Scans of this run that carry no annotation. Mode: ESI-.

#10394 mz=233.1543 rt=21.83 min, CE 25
97.064:48
100.925:39
116.920:44
144.909:31
159.066:78
164.927:53
168.053:23
176.941:40
188.942:67
233.154:999

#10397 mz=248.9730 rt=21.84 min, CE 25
112.985:46
154.972:12
180.912:7
248.973:999

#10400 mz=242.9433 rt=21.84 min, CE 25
117.068:22
117.855:22
146.960:269
174.955:999
225.148:36
231.943:26

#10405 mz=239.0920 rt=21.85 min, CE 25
102.956:498
105.115:346
195.102:457
195.139:999
239.092:516

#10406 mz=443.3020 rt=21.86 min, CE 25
113.023:999
135.162:423
157.898:389
168.056:486
301.213:419

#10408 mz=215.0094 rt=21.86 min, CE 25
214.960:9
215.009:999
215.048:7
215.073:5
215.128:10

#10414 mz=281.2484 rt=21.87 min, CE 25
110.939:39
197.836:36
237.188:40
237.222:40
281.248:999

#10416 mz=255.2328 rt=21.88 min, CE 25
104.856:33
255.232:999

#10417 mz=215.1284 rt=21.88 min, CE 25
214.961:5
214.970:5
215.009:999
215.048:6
215.058:9
215.127:11

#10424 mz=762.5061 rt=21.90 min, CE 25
110.938:900
127.888:563
255.236:999
327.232:945
463.108:656
762.512:843

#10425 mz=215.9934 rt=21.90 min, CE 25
125.872:9
144.008:18
157.862:10
215.993:999

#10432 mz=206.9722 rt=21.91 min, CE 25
118.992:136
121.028:50
137.000:22
148.100:21
162.894:29
162.982:999
163.004:23
163.076:22
163.112:32
206.972:471

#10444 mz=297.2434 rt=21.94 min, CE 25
160.975:38
297.243:999

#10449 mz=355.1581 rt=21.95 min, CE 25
116.928:290
168.048:254
301.227:432
355.159:999

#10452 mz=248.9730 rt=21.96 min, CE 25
112.985:35
154.973:12
180.911:7
248.973:999

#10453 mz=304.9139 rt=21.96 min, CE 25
146.960:142
174.955:999
205.074:30
301.234:61
304.914:35

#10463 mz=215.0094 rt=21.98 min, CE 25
214.961:5
214.971:5
215.009:999
215.049:6
215.058:9
215.128:11

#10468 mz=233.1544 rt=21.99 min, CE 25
97.065:37
100.925:30
110.944:25
115.919:27
116.919:38
159.066:84
164.926:38
188.942:56
228.229:44
233.154:999

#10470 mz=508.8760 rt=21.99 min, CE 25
91.120:72
168.056:86
174.955:462
304.914:999
359.140:82
427.310:83
498.755:90

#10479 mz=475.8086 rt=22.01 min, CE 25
115.034:464
197.239:473
380.374:418
401.809:999

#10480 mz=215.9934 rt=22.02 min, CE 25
125.872:8
144.008:22
157.862:8
215.993:999

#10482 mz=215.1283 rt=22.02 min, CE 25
214.960:9
214.970:5
215.009:999
215.048:6
215.058:5
215.127:10

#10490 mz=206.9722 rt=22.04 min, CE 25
118.992:130
121.029:32
162.982:999
163.004:24
163.075:40
163.112:34
206.972:498

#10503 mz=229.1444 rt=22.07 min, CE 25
91.967:87
116.105:111
130.170:84
160.974:113
182.954:254
202.012:101
229.144:999

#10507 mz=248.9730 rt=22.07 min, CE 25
112.985:38
154.973:12
180.912:6
248.973:999

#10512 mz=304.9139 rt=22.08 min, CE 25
146.960:128
174.955:999
301.236:49
304.915:32

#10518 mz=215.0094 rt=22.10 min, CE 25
214.960:7
215.009:999
215.048:7
215.057:5
215.127:10

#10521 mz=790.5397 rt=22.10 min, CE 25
153.126:346
192.025:310
228.744:540
327.232:999
415.147:342
698.630:400
790.531:729

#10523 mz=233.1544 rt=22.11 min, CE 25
100.925:24
116.920:38
145.921:30
159.066:97
164.928:29
176.942:27
188.941:37
228.222:31
228.245:37
233.154:999

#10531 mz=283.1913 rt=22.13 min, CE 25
148.885:120
151.968:114
221.190:174
239.203:137
265.179:146
283.193:999

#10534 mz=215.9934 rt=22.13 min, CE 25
125.872:6
144.008:20
157.863:11
215.993:999

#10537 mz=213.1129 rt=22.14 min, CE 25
110.941:201
118.923:676
151.112:226
169.086:374
169.123:614
180.858:204
195.102:315
197.990:268
213.112:999

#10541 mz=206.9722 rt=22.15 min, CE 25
78.889:23
118.992:133
121.028:44
162.982:999
163.075:37
206.972:514

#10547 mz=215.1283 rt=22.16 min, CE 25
214.960:8
214.970:6
215.009:999
215.048:5
215.059:6
215.128:10

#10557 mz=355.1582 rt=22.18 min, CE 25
98.272:230
175.990:173
229.513:257
355.157:999

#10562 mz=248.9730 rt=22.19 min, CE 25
112.985:33
154.973:11
248.973:999

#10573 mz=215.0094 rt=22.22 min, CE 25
214.970:5
215.009:999
215.048:6
215.058:10
215.127:10

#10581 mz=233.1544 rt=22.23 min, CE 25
97.065:41
100.925:23
116.920:41
145.924:30
159.065:92
164.927:50
176.942:23
188.942:46
228.234:53
233.154:999

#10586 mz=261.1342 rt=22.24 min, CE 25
93.892:157
125.096:412
152.048:163
155.815:169
187.097:999
261.136:513

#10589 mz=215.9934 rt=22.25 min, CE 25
125.872:8
144.008:23
157.862:6
215.993:999

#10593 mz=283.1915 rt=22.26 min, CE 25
110.151:136
176.862:129
182.940:127
261.882:130
265.182:195
283.194:999

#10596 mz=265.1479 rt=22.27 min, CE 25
96.959:59
265.148:999

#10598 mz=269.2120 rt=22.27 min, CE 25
269.141:55
269.179:55
269.212:999
269.245:66

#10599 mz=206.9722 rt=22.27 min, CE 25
118.992:153
121.028:28
162.893:26
162.982:999
163.016:29
163.039:29
163.075:27
163.111:34
164.894:25
206.972:465

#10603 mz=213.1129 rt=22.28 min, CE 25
79.944:120
118.923:597
151.112:144
169.086:175
169.123:456
197.992:260
213.112:999

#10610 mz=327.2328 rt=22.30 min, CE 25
75.007:500
121.856:481
174.956:695
232.040:558
236.765:595
249.308:600
253.227:541
260.968:663
283.242:999
284.840:555

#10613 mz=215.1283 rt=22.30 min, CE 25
214.961:6
215.009:999
215.048:6
215.058:8
215.128:11

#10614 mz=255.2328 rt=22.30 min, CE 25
255.125:72
255.161:149
255.197:125
255.232:999

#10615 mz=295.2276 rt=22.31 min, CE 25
115.920:103
158.976:286
164.926:142
295.227:999

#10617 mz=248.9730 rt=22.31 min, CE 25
112.984:32
154.973:11
248.973:999

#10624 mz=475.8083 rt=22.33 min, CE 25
76.068:318
103.054:359
301.220:649
343.806:374
363.147:322
401.808:999
451.754:387
463.498:369

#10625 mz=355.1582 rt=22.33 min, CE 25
81.390:164
352.387:183
355.159:999

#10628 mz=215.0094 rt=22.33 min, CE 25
214.961:7
214.970:6
215.009:999
215.048:5
215.059:8
215.128:11

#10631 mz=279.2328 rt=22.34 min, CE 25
231.151:33
279.233:999

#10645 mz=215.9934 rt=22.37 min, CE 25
125.872:5
144.008:23
157.862:5
215.993:999

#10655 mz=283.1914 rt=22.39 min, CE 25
148.819:138
151.895:153
177.091:127
221.189:157
239.200:167
265.180:239
283.193:999

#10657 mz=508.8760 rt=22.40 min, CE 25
174.955:334
220.930:67
277.334:71
301.235:78
304.914:999
496.130:63
504.338:67

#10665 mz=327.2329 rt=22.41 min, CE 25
110.938:482
255.234:499
283.244:999

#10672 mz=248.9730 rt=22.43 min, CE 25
112.985:35
154.973:10
180.912:7
248.973:999

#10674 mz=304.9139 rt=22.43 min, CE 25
110.944:26
146.960:150
174.955:999
195.956:22
304.912:43

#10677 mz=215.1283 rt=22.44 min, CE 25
214.961:7
214.970:6
215.009:999
215.048:5
215.059:8
215.128:10

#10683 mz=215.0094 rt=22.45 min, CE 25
214.960:7
215.009:999
215.048:6
215.057:6
215.127:8

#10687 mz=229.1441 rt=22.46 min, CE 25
182.954:353
196.926:103
210.949:175
211.133:239
229.144:999

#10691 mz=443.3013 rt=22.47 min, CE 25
85.079:466
113.023:999
211.267:456
306.032:593

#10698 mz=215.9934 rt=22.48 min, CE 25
125.872:15
144.008:21
157.862:8
215.993:999

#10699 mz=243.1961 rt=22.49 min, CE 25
124.090:27
146.960:260
174.955:999
181.157:38
225.149:62
229.118:43
243.198:185

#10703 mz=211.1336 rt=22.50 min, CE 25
138.964:189
166.959:385
167.070:246
167.107:465
167.143:454
182.954:536
211.133:999

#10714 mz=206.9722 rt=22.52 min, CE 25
112.078:29
118.992:147
121.029:52
133.975:26
162.982:999
163.004:39
163.040:37
163.074:34
163.111:44
206.972:509

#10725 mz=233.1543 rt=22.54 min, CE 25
97.065:40
116.919:23
159.065:83
164.927:49
176.941:22
188.942:54
189.092:25
233.154:999

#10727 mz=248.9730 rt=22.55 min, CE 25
112.985:34
154.973:12
248.973:999

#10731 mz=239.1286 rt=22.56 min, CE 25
102.956:530
195.139:999
228.835:738
239.129:641

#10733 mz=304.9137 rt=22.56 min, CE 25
105.926:20
146.960:168
174.955:999
301.213:31
304.914:42

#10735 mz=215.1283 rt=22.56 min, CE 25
214.960:9
214.970:5
215.009:999
215.048:6
215.058:6
215.127:11

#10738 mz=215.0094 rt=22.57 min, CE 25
214.960:9
215.009:999
215.048:6
215.057:5
215.127:11

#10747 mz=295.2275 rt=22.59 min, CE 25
115.920:108
130.126:63
130.983:68
158.976:232
164.926:228
168.055:72
236.085:70
295.228:999

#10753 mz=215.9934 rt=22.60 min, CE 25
144.008:21
157.862:5
215.993:999

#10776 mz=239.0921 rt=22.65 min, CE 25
102.955:559
110.939:419
195.137:999
239.092:865

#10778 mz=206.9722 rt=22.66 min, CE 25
104.898:23
118.992:137
121.028:33
162.982:999
163.004:48
163.039:29
163.076:41
206.972:565

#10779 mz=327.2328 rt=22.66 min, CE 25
75.007:658
108.008:573
191.247:520
212.264:555
214.819:512
283.243:999
301.224:708

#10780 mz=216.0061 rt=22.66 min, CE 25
144.009:999

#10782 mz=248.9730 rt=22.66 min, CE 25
112.985:34
154.973:10
180.912:6
248.973:999

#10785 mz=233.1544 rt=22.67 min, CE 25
97.065:38
100.925:35
115.919:22
116.920:47
159.065:72
164.926:54
188.943:34
189.054:22
233.154:999

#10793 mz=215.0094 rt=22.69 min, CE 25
214.960:8
215.009:999
215.048:7
215.127:12

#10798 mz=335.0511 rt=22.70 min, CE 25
76.007:165
81.879:159
108.067:155
110.931:229
229.791:248
265.049:999
335.052:797

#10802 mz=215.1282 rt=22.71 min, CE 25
214.961:5
214.970:5
215.009:999
215.048:6
215.058:9
215.127:11

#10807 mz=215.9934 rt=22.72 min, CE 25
144.008:23
157.863:8
172.004:5
215.993:999

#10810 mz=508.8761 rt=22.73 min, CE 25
111.914:98
122.757:66
174.954:371
197.268:71
230.369:100
304.914:999

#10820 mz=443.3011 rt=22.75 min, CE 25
82.602:571
113.023:820
114.413:581
134.687:698
228.385:999
228.980:575
301.212:837

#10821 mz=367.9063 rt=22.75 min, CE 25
131.042:365
168.170:383
187.941:999
231.931:834
267.035:402

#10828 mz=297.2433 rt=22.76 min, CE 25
92.052:38
106.129:43
200.870:36
223.276:49
297.243:999

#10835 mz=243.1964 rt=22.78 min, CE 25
146.961:334
174.955:999
225.149:33
234.858:27
243.198:194

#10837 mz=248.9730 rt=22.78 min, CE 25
112.984:36
154.973:10
248.973:999

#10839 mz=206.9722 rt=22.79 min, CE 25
107.023:25
118.992:130
121.028:49
128.079:25
128.933:24
162.982:999
163.075:32
163.113:40
186.118:22
206.973:471

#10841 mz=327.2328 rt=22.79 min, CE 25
75.008:431
117.079:314
172.000:346
230.949:354
283.245:346
301.210:339
327.228:999

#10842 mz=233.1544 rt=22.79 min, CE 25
97.065:35
100.925:28
108.929:20
116.920:43
159.065:94
164.927:66
188.942:65
233.154:999

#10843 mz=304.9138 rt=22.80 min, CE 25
139.105:20
146.960:118
174.955:999
228.239:36
301.228:37
304.913:26

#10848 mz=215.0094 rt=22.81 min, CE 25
214.960:7
215.009:999
215.049:6
215.058:8
215.127:10

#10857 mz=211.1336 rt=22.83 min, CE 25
81.033:179
81.894:168
84.032:157
110.930:141
150.173:158
167.107:594
167.143:462
182.954:349
187.946:177
211.134:999

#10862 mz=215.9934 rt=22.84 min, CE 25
144.008:22
157.862:9
215.993:999

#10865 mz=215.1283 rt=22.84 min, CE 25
214.960:9
215.009:999
215.048:7
215.057:5
215.128:12

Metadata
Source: Mus musculus
Instrument: Thermo Q Exactive Plus Orbitrap
Time: 3 h NAC
Method: negative mode, reversed phase C18
Genotype: wild type
Treatment: 24 h fasting then N-acetylcysteine
Material: liver
Title: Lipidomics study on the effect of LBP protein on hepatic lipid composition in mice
